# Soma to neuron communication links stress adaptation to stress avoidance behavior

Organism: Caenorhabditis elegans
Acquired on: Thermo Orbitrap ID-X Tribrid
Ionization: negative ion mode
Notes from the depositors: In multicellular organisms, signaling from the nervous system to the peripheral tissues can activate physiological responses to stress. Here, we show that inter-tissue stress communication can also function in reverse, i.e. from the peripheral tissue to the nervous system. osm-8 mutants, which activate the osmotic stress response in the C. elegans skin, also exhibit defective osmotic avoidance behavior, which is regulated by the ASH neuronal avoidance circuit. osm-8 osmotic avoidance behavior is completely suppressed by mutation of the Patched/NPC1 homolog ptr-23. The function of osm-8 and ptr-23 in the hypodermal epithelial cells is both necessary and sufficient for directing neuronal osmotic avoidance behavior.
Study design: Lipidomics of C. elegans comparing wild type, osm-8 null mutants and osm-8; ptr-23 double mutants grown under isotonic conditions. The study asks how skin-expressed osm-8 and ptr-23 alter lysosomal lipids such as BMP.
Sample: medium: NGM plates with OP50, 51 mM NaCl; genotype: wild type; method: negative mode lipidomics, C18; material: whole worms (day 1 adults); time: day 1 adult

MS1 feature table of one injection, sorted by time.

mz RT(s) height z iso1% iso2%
401.2178 1047 1.5e5 - - -
459.2597 1047 1.3e5 - - -
862.6519 1047 1.2e5 1 65 -
405.2127 1047 1.1e5 - - -
283.1914 1047 1.1e5 - - -
399.2385 1047 8.4e4 - - -
339.1445 1047 8.0e4 - - -
493.2288 1047 7.9e4 - - -
255.1600 1047 7.8e4 - - -
373.2229 1047 7.5e4 - - -
533.2603 1047 7.4e4 - - -
329.1969 1047 7.2e4 - - -
870.6666 1047 7.0e4 - - -
355.1394 1047 6.7e4 - - -
281.1394 1047 6.4e4 - - -
397.1864 1047 6.1e4 - - -
515.2860 1047 5.9e4 - - -
427.1970 1047 5.8e4 - - -
341.1238 1047 5.2e4 - - -
353.2694 1047 5.1e4 - - -
880.6038 1048 1.9e5 - - -
359.2072 1048 1.1e5 - - -
641.5360 1048 1.0e5 - - -
399.2021 1048 1.0e5 - - -
319.1761 1048 9.8e4 - - -
291.1449 1048 9.0e4 - - -
369.3007 1048 8.8e4 - - -
283.2278 1048 8.4e4 - - -
311.1500 1048 7.8e4 - - -
892.6759 1048 7.7e4 - - -
817.6555 1048 7.5e4 - - -
926.6846 1048 7.0e4 - - -
385.2593 1048 6.7e4 - - -
315.1085 1048 6.1e4 - - -
418.2160 1048 6.1e4 - - -
369.2827 1048 5.4e4 - - -
272.1220 1048 5.3e4 - - -
521.2601 1048 5.2e4 - - -
330.1639 1048 5.1e4 - - -
760.5853 1050 4.4e5 1 46 -
